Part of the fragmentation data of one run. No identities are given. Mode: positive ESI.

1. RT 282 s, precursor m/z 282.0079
m/z: 110.071; 259.004; 258.005; 260.003; 109.064; 98.071; 153.077; 282.007; 111.075; 261.020
INTENSITY: 999; 905; 450; 419; 104; 102; 88; 63; 63; 60

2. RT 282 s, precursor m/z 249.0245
m/z: 72.081; 240.013; 249.024; 218.989; 247.026; 110.072; 239.014; 219.988; 98.061; 189.976
INTENSITY: 999; 720; 636; 542; 512; 378; 364; 350; 328; 302

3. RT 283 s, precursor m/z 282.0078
m/z: 110.071; 259.004; 258.005; 260.003; 109.064; 261.019; 98.071; 153.077; 282.007; 97.063
INTENSITY: 999; 898; 446; 435; 108; 89; 85; 82; 63; 61

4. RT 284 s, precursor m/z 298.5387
m/z: 203.081; 199.965; 130.063; 259.119; 197.967; 157.076; 278.884; 215.129; 159.092; 276.885
INTENSITY: 999; 563; 521; 510; 490; 446; 390; 256; 239; 212

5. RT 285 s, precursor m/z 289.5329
m/z: 130.065; 124.051; 158.060; 266.011; 110.071; 131.068; 113.059; 241.107; 227.092; 114.067
INTENSITY: 999; 132; 115; 111; 107; 106; 90; 76; 66; 64

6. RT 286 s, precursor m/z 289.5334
m/z: 130.065; 124.051; 110.071; 266.013; 158.060; 113.059; 157.075; 265.013; 131.069; 114.066
INTENSITY: 999; 183; 129; 125; 123; 97; 87; 83; 64; 58

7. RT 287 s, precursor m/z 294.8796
m/z: 294.879; 197.967; 292.880; 148.082; 203.081; 130.064; 276.885; 259.118; 144.947; 142.949
INTENSITY: 999; 599; 586; 475; 423; 329; 298; 236; 235; 226

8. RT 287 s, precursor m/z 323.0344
m/z: 294.878; 296.876; 242.971; 144.947; 200.936; 172.942; 292.881; 240.973; 95.061; 142.949
INTENSITY: 999; 492; 247; 171; 162; 144; 121; 109; 104; 90

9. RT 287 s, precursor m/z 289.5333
m/z: 130.065; 266.012; 110.071; 265.012; 267.012; 124.051; 113.059; 114.066; 124.087; 131.069
INTENSITY: 999; 237; 134; 131; 128; 120; 109; 89; 87; 86

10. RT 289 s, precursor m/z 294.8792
m/z: 294.879; 292.881; 148.082; 197.967; 144.947; 142.949; 170.944; 130.063; 257.997; 228.000
INTENSITY: 999; 440; 297; 268; 204; 187; 159; 150; 146; 145

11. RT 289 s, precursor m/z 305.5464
m/z: 217.097; 273.134; 124.050; 114.066; 157.076; 197.968; 199.965; 273.098; 271.118; 278.883
INTENSITY: 999; 774; 692; 630; 617; 550; 518; 449; 411; 389

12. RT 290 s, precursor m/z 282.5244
m/z: 130.065; 110.072; 157.108; 259.004; 260.003; 258.005; 100.050; 131.068; 280.037; 109.064
INTENSITY: 999; 587; 400; 305; 177; 149; 112; 112; 86; 84

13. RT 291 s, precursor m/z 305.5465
m/z: 217.097; 273.135; 124.051; 157.076; 199.966; 197.967; 185.071; 278.883; 114.067; 130.065
INTENSITY: 999; 863; 661; 611; 562; 561; 419; 413; 403; 347

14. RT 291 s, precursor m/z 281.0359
m/z: 110.071; 281.035; 130.065; 157.108; 109.064; 259.005; 120.081; 100.051; 260.003; 98.071
INTENSITY: 999; 742; 681; 316; 167; 153; 110; 91; 87; 79

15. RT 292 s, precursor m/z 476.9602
m/z: 95.061; 138.066; 476.958; 112.087; 474.960; 294.878; 165.077; 292.880; 296.876; 96.064
INTENSITY: 999; 510; 473; 348; 200; 183; 115; 92; 82; 58

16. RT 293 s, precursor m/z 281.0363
m/z: 110.071; 281.036; 130.065; 157.108; 109.064; 97.064; 98.071; 96.056; 259.004; 120.081
INTENSITY: 999; 769; 371; 279; 178; 110; 109; 106; 53; 50

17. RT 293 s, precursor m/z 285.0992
m/z: 130.065; 157.108; 283.070; 285.098; 110.072; 124.051; 98.060; 131.069; 265.014; 114.066
INTENSITY: 999; 659; 315; 230; 191; 141; 90; 90; 81; 73

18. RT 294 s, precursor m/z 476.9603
m/z: 95.061; 138.066; 476.958; 112.087; 474.961; 294.879; 165.077; 292.881; 296.877; 96.064
INTENSITY: 999; 522; 481; 347; 198; 182; 116; 92; 79; 65

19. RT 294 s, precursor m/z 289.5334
m/z: 130.065; 113.059; 131.069; 114.066; 241.108; 157.076; 110.072; 199.965; 197.967; 242.115
INTENSITY: 999; 100; 98; 82; 66; 55; 39; 32; 31; 31

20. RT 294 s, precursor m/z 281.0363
m/z: 110.071; 281.035; 130.065; 157.108; 109.063; 97.064; 96.056; 98.071; 122.071; 127.098
INTENSITY: 999; 756; 255; 249; 170; 124; 106; 104; 87; 69

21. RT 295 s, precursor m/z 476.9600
m/z: 95.061; 138.066; 476.958; 112.087; 474.960; 294.878; 165.077; 292.880; 296.876; 96.064
INTENSITY: 999; 566; 511; 368; 207; 196; 125; 95; 82; 69

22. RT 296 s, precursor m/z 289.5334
m/z: 130.065; 113.058; 131.068; 114.066; 241.108; 167.092; 157.076; 242.115; 199.965; 197.967
INTENSITY: 999; 97; 93; 74; 66; 61; 53; 33; 32; 31

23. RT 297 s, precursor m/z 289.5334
m/z: 130.065; 113.058; 131.069; 167.093; 114.066; 241.108; 157.076; 197.967; 199.965; 242.115
INTENSITY: 999; 102; 96; 81; 72; 62; 54; 35; 29; 25

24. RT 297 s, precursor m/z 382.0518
m/z: 110.071; 382.050; 111.074; 98.072; 127.098; 153.077; 93.045; 83.061; 184.959
INTENSITY: 999; 443; 48; 31; 17; 14; 13; 12; 10

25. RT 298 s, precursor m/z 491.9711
m/z: 110.071; 491.969; 489.972; 153.077; 410.973; 111.074; 109.064; 294.879; 98.071; 127.098
INTENSITY: 999; 327; 140; 122; 101; 60; 54; 52; 49; 46

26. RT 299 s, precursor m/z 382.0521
m/z: 110.072; 382.051; 111.074; 98.072; 127.098; 153.078; 83.061; 93.045
INTENSITY: 999; 386; 50; 30; 17; 16; 14; 12

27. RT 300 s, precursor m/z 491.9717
m/z: 110.072; 491.970; 489.971; 153.077; 410.974; 294.879; 83.061; 111.074; 109.064; 98.072
INTENSITY: 999; 348; 139; 127; 60; 55; 52; 50; 47; 45

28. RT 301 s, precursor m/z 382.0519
m/z: 110.071; 382.050; 111.074; 98.072; 127.098; 153.077; 83.061; 93.045; 294.878
INTENSITY: 999; 380; 50; 32; 20; 19; 16; 16; 11

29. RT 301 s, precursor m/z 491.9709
m/z: 110.071; 491.969; 489.971; 153.077; 83.061; 111.074; 98.071; 294.878; 127.098; 410.973
INTENSITY: 999; 340; 153; 131; 58; 52; 50; 49; 44; 40

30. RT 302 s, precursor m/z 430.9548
m/z: 110.071; 430.953; 98.072; 428.956; 127.098; 223.947; 124.051; 225.944; 111.074; 304.864
INTENSITY: 999; 399; 186; 172; 96; 92; 90; 82; 56; 50

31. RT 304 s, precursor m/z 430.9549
m/z: 110.071; 430.954; 428.956; 98.072; 124.051; 127.098; 122.071; 223.947; 225.945; 111.074
INTENSITY: 999; 473; 181; 173; 163; 100; 92; 86; 71; 56

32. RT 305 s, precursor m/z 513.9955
m/z: 511.996; 513.995; 70.066; 319.874; 173.103; 294.879; 216.109; 296.877; 511.005; 321.872
INTENSITY: 999; 540; 134; 118; 110; 108; 55; 54; 53; 51

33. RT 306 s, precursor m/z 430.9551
m/z: 110.071; 430.953; 428.955; 124.051; 98.072; 127.098; 122.071; 223.947; 225.945; 111.074
INTENSITY: 999; 490; 194; 166; 160; 113; 86; 81; 75; 52

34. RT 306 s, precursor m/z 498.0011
m/z: 496.001; 497.999; 157.108; 98.060; 294.879; 200.114; 296.877; 110.071; 495.006; 494.973
INTENSITY: 999; 549; 209; 154; 139; 77; 70; 61; 60; 49

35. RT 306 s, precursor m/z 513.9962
m/z: 511.996; 513.994; 70.066; 294.878; 173.103; 319.874; 216.109; 296.875; 321.872; 511.002
INTENSITY: 999; 551; 146; 137; 106; 105; 69; 64; 49; 49

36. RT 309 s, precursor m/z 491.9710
m/z: 110.071; 491.970; 489.972; 153.077; 157.108; 111.074; 292.880; 98.071; 98.061; 127.098
INTENSITY: 999; 373; 170; 101; 63; 53; 53; 52; 47; 43

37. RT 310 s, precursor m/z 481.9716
m/z: 95.061; 478.957; 138.066; 112.087; 296.876; 479.959; 165.077; 96.064; 460.946; 139.069
INTENSITY: 999; 899; 531; 358; 331; 247; 116; 98; 89; 67

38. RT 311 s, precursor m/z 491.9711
m/z: 110.071; 491.969; 489.971; 153.077; 157.108; 292.880; 98.061; 98.071; 111.074; 109.064
INTENSITY: 999; 368; 171; 94; 75; 61; 59; 52; 47; 47

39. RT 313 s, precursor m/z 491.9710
m/z: 110.072; 491.970; 489.972; 153.077; 157.109; 98.061; 292.881; 98.071; 111.074; 109.064
INTENSITY: 999; 342; 161; 90; 74; 65; 61; 60; 56; 46

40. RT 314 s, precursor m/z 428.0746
m/z: 122.072; 124.051; 110.072; 396.048; 394.051; 123.075; 398.028; 425.965; 397.051; 395.055
INTENSITY: 999; 323; 178; 130; 122; 77; 65; 37; 29; 26

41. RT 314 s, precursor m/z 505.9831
m/z: 124.087; 169.072; 505.986; 167.093; 503.988; 110.072; 96.056; 99.056; 294.879; 126.067
INTENSITY: 999; 969; 729; 493; 348; 303; 299; 296; 186; 186

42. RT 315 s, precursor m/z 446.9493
m/z: 95.061; 446.950; 444.952; 335.960; 276.886; 337.958; 114.092; 278.885; 138.067; 112.088
INTENSITY: 999; 992; 450; 397; 333; 278; 239; 226; 219; 197

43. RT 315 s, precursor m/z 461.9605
m/z: 110.072; 461.961; 459.962; 125.082; 111.076; 126.066; 98.072; 122.072; 225.946; 127.098
INTENSITY: 999; 449; 169; 67; 45; 42; 30; 27; 24; 23

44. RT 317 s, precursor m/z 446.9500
m/z: 446.950; 95.061; 444.952; 335.960; 276.887; 138.067; 112.087; 278.884; 337.958; 114.092
INTENSITY: 999; 950; 382; 309; 272; 210; 198; 185; 180; 174

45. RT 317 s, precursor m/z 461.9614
m/z: 110.072; 461.960; 459.963; 125.082; 111.074; 98.071; 122.072; 126.067; 225.945; 304.864
INTENSITY: 999; 422; 158; 96; 57; 48; 41; 32; 27; 22

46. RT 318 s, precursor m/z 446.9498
m/z: 95.061; 446.948; 444.951; 112.087; 138.066; 335.960; 276.886; 337.957; 278.884; 114.091
INTENSITY: 999; 997; 407; 232; 226; 166; 142; 112; 98; 84

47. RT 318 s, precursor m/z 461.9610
m/z: 110.071; 461.959; 459.961; 125.082; 111.074; 126.066; 98.072; 122.072; 153.076; 127.098
INTENSITY: 999; 413; 167; 67; 46; 34; 33; 28; 25; 21

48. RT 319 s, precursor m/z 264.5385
m/z: 120.081; 103.055; 121.084; 231.138; 199.964; 72.082
INTENSITY: 999; 156; 82; 38; 37; 36

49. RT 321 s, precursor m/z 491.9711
m/z: 110.072; 491.971; 489.973; 153.078; 157.109; 98.071; 111.075; 292.882; 98.062; 109.064
INTENSITY: 999; 558; 250; 126; 81; 80; 79; 74; 70; 66

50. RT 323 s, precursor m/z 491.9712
m/z: 110.072; 491.971; 489.973; 153.077; 157.109; 98.061; 292.881; 98.071; 111.075; 109.064
INTENSITY: 999; 550; 249; 124; 96; 83; 82; 74; 72; 61

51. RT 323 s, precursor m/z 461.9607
m/z: 110.072; 461.960; 459.962; 111.075; 98.072; 127.098; 153.078; 93.045; 83.061
INTENSITY: 999; 458; 184; 52; 33; 20; 16; 13; 13

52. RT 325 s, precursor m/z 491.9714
m/z: 110.072; 491.971; 489.973; 157.109; 98.061; 292.881; 153.077; 294.879; 200.115; 111.075
INTENSITY: 999; 415; 185; 122; 103; 99; 92; 61; 56; 56

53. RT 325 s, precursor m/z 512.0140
m/z: 510.017; 508.987; 512.015; 124.087; 171.124; 125.090; 294.879; 98.061; 167.093; 214.131
INTENSITY: 999; 569; 561; 227; 217; 155; 119; 113; 105; 105

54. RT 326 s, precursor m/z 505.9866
m/z: 124.087; 505.987; 167.093; 503.988; 110.072; 96.056; 141.114; 97.064; 122.072; 294.880
INTENSITY: 999; 953; 520; 458; 326; 315; 183; 181; 111; 109

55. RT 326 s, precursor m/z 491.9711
m/z: 110.072; 491.970; 157.109; 98.061; 292.881; 489.972; 200.115; 294.879; 153.077; 114.103
INTENSITY: 999; 379; 263; 207; 202; 171; 114; 111; 91; 63

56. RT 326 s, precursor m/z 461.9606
m/z: 110.072; 461.960; 459.962; 111.075; 98.072; 127.098; 83.061; 153.078; 93.046
INTENSITY: 999; 437; 177; 57; 30; 17; 14; 13; 11

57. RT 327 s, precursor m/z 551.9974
m/z: 138.067; 181.072; 519.968; 122.072; 136.087; 521.967; 517.972; 208.084; 503.971; 110.072
INTENSITY: 999; 479; 406; 267; 242; 200; 197; 156; 114; 96

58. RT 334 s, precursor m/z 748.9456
m/z: 351.974; 349.976; 353.972; 292.901; 352.977; 350.979; 290.903; 294.898; 354.975; 336.118
INTENSITY: 999; 401; 360; 134; 121; 71; 64; 44; 43; 17

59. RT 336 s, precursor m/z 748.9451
m/z: 351.974; 349.976; 353.972; 292.900; 352.977; 350.980; 290.903; 294.898; 354.976; 336.122
INTENSITY: 999; 405; 391; 139; 114; 68; 53; 51; 38; 19

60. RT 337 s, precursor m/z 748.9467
m/z: 351.974; 349.976; 353.972; 292.900; 352.978; 350.979; 290.902; 294.899; 354.975
INTENSITY: 999; 411; 379; 119; 113; 64; 49; 47; 45

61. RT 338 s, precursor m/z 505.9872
m/z: 124.088; 505.988; 167.093; 503.989; 110.072; 96.056; 141.114; 97.064; 122.072; 294.880
INTENSITY: 999; 945; 519; 441; 329; 310; 190; 176; 160; 106

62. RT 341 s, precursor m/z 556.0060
m/z: 138.067; 521.967; 181.073; 208.084; 122.072; 139.070; 520.978; 522.969; 136.088; 140.082
INTENSITY: 999; 618; 435; 171; 148; 126; 124; 116; 109; 92

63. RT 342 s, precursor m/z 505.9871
m/z: 124.088; 505.987; 167.093; 503.989; 110.072; 96.056; 141.114; 97.064; 122.072; 294.880
INTENSITY: 999; 956; 528; 466; 331; 306; 188; 188; 150; 110

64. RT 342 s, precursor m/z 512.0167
m/z: 510.018; 512.017; 508.988; 171.124; 124.088; 294.880; 214.130; 98.061; 296.878; 125.090
INTENSITY: 999; 532; 357; 214; 159; 112; 106; 95; 86; 86

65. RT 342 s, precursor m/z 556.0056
m/z: 138.067; 521.967; 181.073; 122.072; 208.083; 520.977; 139.070; 522.970; 140.082; 183.088
INTENSITY: 999; 609; 483; 211; 168; 138; 133; 122; 101; 90

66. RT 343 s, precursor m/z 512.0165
m/z: 510.018; 512.016; 508.988; 171.124; 124.087; 294.879; 214.130; 98.061; 125.090; 124.051
INTENSITY: 999; 549; 363; 223; 154; 110; 103; 93; 90; 86

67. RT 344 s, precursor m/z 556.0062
m/z: 138.067; 521.966; 181.072; 122.072; 208.083; 139.070; 520.977; 140.082; 503.971; 522.968
INTENSITY: 999; 623; 460; 258; 160; 139; 126; 121; 115; 109

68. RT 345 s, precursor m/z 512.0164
m/z: 510.016; 512.014; 508.986; 171.124; 124.087; 294.879; 214.130; 98.061; 125.090; 124.051
INTENSITY: 999; 524; 348; 272; 185; 138; 129; 122; 112; 100

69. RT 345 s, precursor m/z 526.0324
m/z: 524.032; 526.031; 185.140; 523.981; 228.146; 294.879; 98.061; 128.119; 296.877; 140.082
INTENSITY: 999; 499; 219; 188; 146; 129; 102; 94; 93; 85

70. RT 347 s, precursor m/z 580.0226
m/z: 134.071; 168.077; 547.994; 166.097; 211.082; 515.969; 122.071; 549.990; 545.996; 136.086
INTENSITY: 999; 234; 225; 213; 163; 158; 138; 124; 110; 107

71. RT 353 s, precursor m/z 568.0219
m/z: 122.072; 152.082; 533.984; 535.990; 195.088; 503.970; 110.072; 501.971; 537.994; 505.968
INTENSITY: 999; 951; 569; 408; 371; 349; 228; 183; 155; 146

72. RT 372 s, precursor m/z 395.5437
m/z: 132.044; 285.098; 133.051; 294.878; 371.939; 231.099; 370.940; 124.087; 288.120; 245.114
INTENSITY: 999; 426; 258; 213; 195; 168; 146; 137; 137; 120

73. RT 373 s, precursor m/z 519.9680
m/z: 138.066; 208.082; 181.072; 278.883; 136.086; 276.885; 126.066; 294.878; 280.882; 519.965
INTENSITY: 999; 911; 676; 301; 158; 155; 141; 130; 123; 117

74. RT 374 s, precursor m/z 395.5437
m/z: 132.044; 285.098; 133.051; 294.879; 124.087; 231.099; 263.125; 245.115; 288.120; 371.940
INTENSITY: 999; 460; 250; 207; 202; 170; 138; 131; 130; 122

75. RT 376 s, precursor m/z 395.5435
m/z: 132.044; 285.098; 133.051; 294.878; 124.087; 231.099; 245.114; 292.881; 288.120; 167.093
INTENSITY: 999; 360; 229; 211; 178; 161; 127; 118; 113; 111

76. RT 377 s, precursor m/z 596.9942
m/z: 215.092; 596.991; 258.099; 182.092; 594.993; 202.085; 203.093; 216.095; 563.990; 214.085
INTENSITY: 999; 440; 222; 211; 201; 171; 128; 126; 103; 86

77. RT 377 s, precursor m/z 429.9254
m/z: 429.924; 427.926; 102.055; 117.079; 203.107; 427.969; 110.072
INTENSITY: 999; 347; 183; 43; 37; 37; 22

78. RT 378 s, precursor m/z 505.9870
m/z: 476.960; 142.061; 474.961; 505.986; 318.879; 124.087; 316.881; 237.963; 167.093; 294.879
INTENSITY: 999; 751; 625; 433; 426; 416; 355; 285; 244; 197

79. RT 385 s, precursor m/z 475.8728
m/z: 475.870; 473.872; 95.061; 122.071; 102.055; 112.087; 138.066; 294.879; 117.078; 292.881
INTENSITY: 999; 880; 223; 220; 206; 152; 79; 67; 60; 39

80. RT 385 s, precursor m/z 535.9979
m/z: 139.098; 122.071; 503.969; 137.082; 535.995; 443.938; 505.966; 501.971; 533.996; 110.071
INTENSITY: 999; 699; 390; 345; 323; 283; 191; 184; 183; 170

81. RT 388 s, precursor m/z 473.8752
m/z: 473.872; 95.060; 112.087; 471.874; 138.066; 102.055; 294.878; 292.879; 122.071; 296.876
INTENSITY: 999; 596; 362; 278; 247; 176; 150; 136; 80; 63

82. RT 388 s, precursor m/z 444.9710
m/z: 110.071; 444.968; 442.969; 237.962; 239.960; 111.074; 98.071; 127.097; 318.878; 316.880
INTENSITY: 999; 317; 132; 64; 57; 53; 31; 24; 23; 11

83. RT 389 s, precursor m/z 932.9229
m/z: 464.982; 466.981; 318.878; 462.985; 320.875; 84.081; 465.986; 316.880; 401.951; 403.949
INTENSITY: 999; 506; 474; 348; 251; 199; 180; 175; 158; 88

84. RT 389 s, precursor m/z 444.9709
m/z: 110.071; 444.968; 442.970; 237.962; 239.960; 111.074; 98.071; 127.098; 318.878; 83.061
INTENSITY: 999; 305; 126; 75; 69; 61; 38; 25; 24; 12

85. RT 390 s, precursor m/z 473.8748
m/z: 95.061; 473.872; 112.087; 138.066; 110.071; 294.878; 471.873; 292.880; 102.055; 458.948
INTENSITY: 999; 741; 605; 428; 276; 264; 211; 210; 123; 105

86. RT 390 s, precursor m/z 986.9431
m/z: 464.983; 462.985; 466.981; 318.878; 316.880; 401.951; 465.986; 84.081; 320.876; 463.988
INTENSITY: 999; 495; 402; 396; 192; 171; 166; 163; 151; 92

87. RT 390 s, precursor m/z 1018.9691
m/z: 464.983; 462.985; 466.981; 318.878; 401.951; 465.986; 316.880; 84.081; 320.876; 463.988
INTENSITY: 999; 474; 408; 326; 172; 170; 159; 139; 127; 88

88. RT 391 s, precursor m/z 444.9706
m/z: 110.072; 444.969; 442.971; 237.963; 239.961; 111.075; 98.072; 318.879; 127.098; 83.061
INTENSITY: 999; 324; 140; 76; 70; 64; 40; 28; 25; 15

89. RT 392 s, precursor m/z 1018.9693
m/z: 464.984; 462.986; 466.982; 318.879; 401.952; 465.987; 316.880; 84.081; 320.877; 399.954
INTENSITY: 999; 465; 400; 314; 175; 169; 163; 141; 131; 84

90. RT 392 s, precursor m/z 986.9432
m/z: 464.984; 462.986; 466.983; 318.879; 316.881; 401.952; 84.081; 465.988; 320.877; 463.990
INTENSITY: 999; 490; 402; 395; 193; 177; 175; 175; 160; 89

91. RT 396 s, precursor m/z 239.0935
m/z: 183.056; 155.061; 239.094; 184.059; 156.063
INTENSITY: 999; 730; 579; 94; 90

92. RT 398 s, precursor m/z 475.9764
m/z: 110.072; 475.976; 473.979; 95.061; 112.088; 111.075; 138.067; 98.072; 294.880; 239.961
INTENSITY: 999; 400; 169; 145; 75; 59; 56; 40; 37; 37

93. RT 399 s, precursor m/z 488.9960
m/z: 122.072; 124.051; 456.968; 110.072; 123.075; 458.956; 124.087; 237.963; 454.973; 239.961
INTENSITY: 999; 371; 105; 90; 66; 65; 56; 50; 43; 35

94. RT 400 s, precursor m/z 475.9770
m/z: 110.072; 475.976; 473.978; 125.083; 442.955; 239.962; 95.061; 237.963; 318.880; 112.087
INTENSITY: 999; 427; 200; 131; 123; 109; 95; 91; 65; 55

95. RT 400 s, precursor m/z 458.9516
m/z: 124.051; 237.963; 122.072; 316.882; 239.961; 318.880; 125.054; 112.051; 458.957; 124.088
INTENSITY: 999; 294; 133; 126; 107; 95; 53; 46; 42; 32

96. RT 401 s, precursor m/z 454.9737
m/z: 124.051; 122.072; 237.963; 294.880; 124.087; 296.878; 316.881; 292.881; 239.961; 318.880
INTENSITY: 999; 402; 165; 125; 77; 70; 70; 54; 50; 44

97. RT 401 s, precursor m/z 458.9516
m/z: 124.051; 237.963; 239.961; 122.072; 318.880; 316.881; 124.087; 112.051; 125.054; 458.952
INTENSITY: 999; 285; 162; 141; 111; 110; 95; 68; 65; 47

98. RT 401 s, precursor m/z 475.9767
m/z: 110.072; 475.975; 125.083; 442.955; 239.961; 473.978; 237.963; 95.061; 318.880; 444.952
INTENSITY: 999; 444; 217; 193; 192; 191; 181; 131; 119; 104

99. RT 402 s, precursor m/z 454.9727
m/z: 124.051; 122.072; 237.963; 124.088; 316.881; 294.880; 239.960; 318.880; 112.051; 296.877
INTENSITY: 999; 370; 191; 110; 99; 97; 67; 62; 56; 38

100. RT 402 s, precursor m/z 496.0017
m/z: 124.051; 110.072; 496.002; 493.969; 460.948; 494.001; 239.961; 294.880; 98.061; 125.083
INTENSITY: 999; 591; 438; 375; 239; 201; 150; 145; 113; 98

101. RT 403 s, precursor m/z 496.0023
m/z: 124.051; 110.072; 496.003; 493.970; 494.003; 460.949; 294.880; 239.961; 98.061; 125.054
INTENSITY: 999; 554; 467; 296; 233; 219; 155; 135; 127; 95

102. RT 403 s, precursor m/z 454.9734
m/z: 124.051; 122.072; 237.963; 124.087; 316.882; 294.880; 239.961; 318.880; 112.051; 296.877
INTENSITY: 999; 225; 170; 99; 74; 72; 56; 52; 49; 41

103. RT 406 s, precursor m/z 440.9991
m/z: 110.072; 424.987; 237.963; 423.988; 316.882; 425.986; 150.091; 318.880; 425.487; 239.962
INTENSITY: 999; 114; 93; 74; 66; 65; 50; 47; 45; 37

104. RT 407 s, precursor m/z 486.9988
m/z: 124.051; 122.072; 124.087; 456.957; 110.072; 458.950; 237.963; 454.973; 141.114; 96.056
INTENSITY: 999; 906; 295; 210; 166; 108; 105; 76; 67; 64

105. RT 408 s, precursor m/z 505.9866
m/z: 124.087; 505.987; 503.989; 167.093; 141.114; 96.056; 294.880; 110.072; 296.878; 292.882
INTENSITY: 999; 781; 372; 354; 287; 196; 152; 144; 71; 71

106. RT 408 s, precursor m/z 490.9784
m/z: 124.051; 122.072; 458.951; 124.087; 110.072; 292.881; 98.061; 460.948; 294.879; 456.960
INTENSITY: 999; 303; 162; 149; 142; 104; 91; 78; 70; 62

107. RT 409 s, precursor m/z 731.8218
m/z: 278.884; 731.821; 729.824; 276.887; 280.883; 102.056; 197.968; 199.966; 346.923; 310.986
INTENSITY: 999; 862; 564; 406; 385; 205; 162; 154; 99; 95

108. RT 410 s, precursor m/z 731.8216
m/z: 278.884; 731.820; 729.822; 276.886; 280.882; 102.056; 197.968; 199.965; 308.988; 310.986
INTENSITY: 999; 824; 515; 410; 362; 275; 149; 135; 102; 90

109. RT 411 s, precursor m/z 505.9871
m/z: 124.087; 505.985; 167.093; 503.987; 141.114; 96.056; 110.072; 294.879; 125.086; 292.881
INTENSITY: 999; 762; 409; 346; 292; 228; 154; 154; 81; 78

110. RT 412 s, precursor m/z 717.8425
m/z: 717.840; 715.842; 294.879; 378.947; 278.884; 292.881; 296.876; 376.949; 405.958; 380.946
INTENSITY: 999; 599; 454; 411; 274; 208; 193; 147; 136; 132

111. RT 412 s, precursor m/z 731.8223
m/z: 278.884; 731.820; 729.822; 276.886; 280.882; 102.055; 197.968; 199.965; 346.922; 308.987
INTENSITY: 999; 863; 530; 438; 381; 257; 142; 125; 110; 108

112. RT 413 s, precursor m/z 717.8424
m/z: 717.841; 715.843; 294.879; 378.948; 278.884; 292.881; 296.877; 376.950; 380.946; 405.959
INTENSITY: 999; 638; 496; 384; 306; 209; 187; 167; 156; 121

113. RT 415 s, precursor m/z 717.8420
m/z: 717.841; 715.843; 294.879; 378.948; 278.884; 292.881; 296.877; 376.950; 380.946; 276.886
INTENSITY: 999; 600; 548; 386; 339; 234; 214; 176; 147; 139

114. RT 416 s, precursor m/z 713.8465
m/z: 292.881; 294.879; 713.844; 376.950; 378.948; 276.886; 278.884; 405.959; 403.961; 240.973
INTENSITY: 999; 876; 816; 738; 710; 578; 559; 245; 236; 149

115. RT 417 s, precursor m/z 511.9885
m/z: 510.017; 294.879; 296.877; 292.881; 124.088; 167.093; 136.087; 508.986; 128.071; 476.979
INTENSITY: 999; 739; 345; 286; 219; 206; 198; 187; 168; 145

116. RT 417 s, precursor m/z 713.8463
m/z: 292.881; 294.879; 713.844; 376.950; 378.948; 276.886; 278.884; 403.961; 405.959; 240.974
INTENSITY: 999; 892; 840; 824; 755; 650; 580; 279; 269; 165

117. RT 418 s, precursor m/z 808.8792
m/z: 805.875; 466.983; 806.878; 464.984; 804.880; 441.003; 493.994; 467.986; 465.988; 808.876
INTENSITY: 999; 433; 388; 277; 148; 124; 106; 105; 103; 100

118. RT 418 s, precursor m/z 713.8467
m/z: 292.881; 713.846; 294.879; 376.951; 378.948; 276.886; 278.884; 403.961; 405.959; 240.974
INTENSITY: 999; 963; 946; 865; 796; 631; 619; 277; 262; 175

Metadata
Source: Verongula (sponge)
Study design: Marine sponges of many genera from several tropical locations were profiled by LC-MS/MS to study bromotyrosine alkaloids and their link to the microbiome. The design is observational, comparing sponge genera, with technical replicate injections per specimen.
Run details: material: frozen sponge tissue; method: C18 reversed phase, positive ESI, Bruker ImpactII Qq-TOF; extract: dichloromethane-methanol (1:1)
Data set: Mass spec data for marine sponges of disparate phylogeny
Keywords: Marine sponge, Natural products
Repository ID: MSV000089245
